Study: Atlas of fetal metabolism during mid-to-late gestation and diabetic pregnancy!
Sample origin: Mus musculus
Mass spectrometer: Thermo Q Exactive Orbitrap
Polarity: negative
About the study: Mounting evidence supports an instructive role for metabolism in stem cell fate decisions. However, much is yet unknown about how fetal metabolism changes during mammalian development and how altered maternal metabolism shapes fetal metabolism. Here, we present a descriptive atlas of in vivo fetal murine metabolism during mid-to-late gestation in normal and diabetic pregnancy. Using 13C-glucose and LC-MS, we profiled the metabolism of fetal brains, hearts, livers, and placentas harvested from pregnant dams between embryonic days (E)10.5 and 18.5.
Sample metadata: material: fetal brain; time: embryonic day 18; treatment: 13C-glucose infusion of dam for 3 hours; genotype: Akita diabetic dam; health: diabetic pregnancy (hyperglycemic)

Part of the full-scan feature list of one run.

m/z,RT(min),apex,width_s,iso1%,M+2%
698.620,17.15,3.4e4,42,-,-
796.578,17.15,3.1e4,17,-,-
576.682,17.15,2.9e4,24,-,-
834.533,17.15,2.8e4,17,-,-
74.023,17.15,2.7e4,651,-,-
678.641,17.15,2.7e4,28,-,-
708.639,17.15,2.6e4,34,-,-
517.717,17.15,2.5e4,38,-,-
598.728,17.15,2.4e4,48,-,-
106.992,17.15,2.4e4,28,-,-
362.795,17.15,2.2e4,17,-,-
720.666,17.15,2.1e4,41,-,-
139.956,17.15,2.0e4,21,-,-
858.512,17.15,1.5e4,38,-,-
116.924,17.21,1.7e5,17,-,-
172.916,17.21,1.2e5,89,-,-
194.948,17.21,7.7e4,65,-,-
658.666,17.21,6.2e4,52,-,-
160.893,17.21,5.6e4,34,-,-
115.015,17.21,3.1e4,24,-,-
74.972,17.21,3.0e4,24,-,-
780.604,17.21,2.4e4,45,-,-
562.712,17.21,2.1e4,35,-,-
818.559,17.21,2.1e4,52,-,-
894.470,17.21,1.7e4,34,-,-
160.919,17.21,1.7e4,45,-,-
116.976,17.26,4.0e4,31,-,-
182.999,17.26,2.8e4,38,-,-
489.754,17.26,2.1e4,24,-,-
559.709,17.26,1.9e4,24,-,-
878.496,17.26,1.8e4,42,-,-
736.575,17.26,1.7e4,24,-,-
642.692,17.33,4.2e4,45,-,-
161.004,17.33,2.6e4,28,-,-
184.988,17.38,5.2e4,97,-,-
520.730,17.38,2.8e4,24,-,-
500.745,17.38,2.2e4,38,-,-
604.736,17.38,1.9e4,34,-,-
501.744,17.38,1.7e4,34,-,-
824.566,17.38,1.6e4,14,-,-
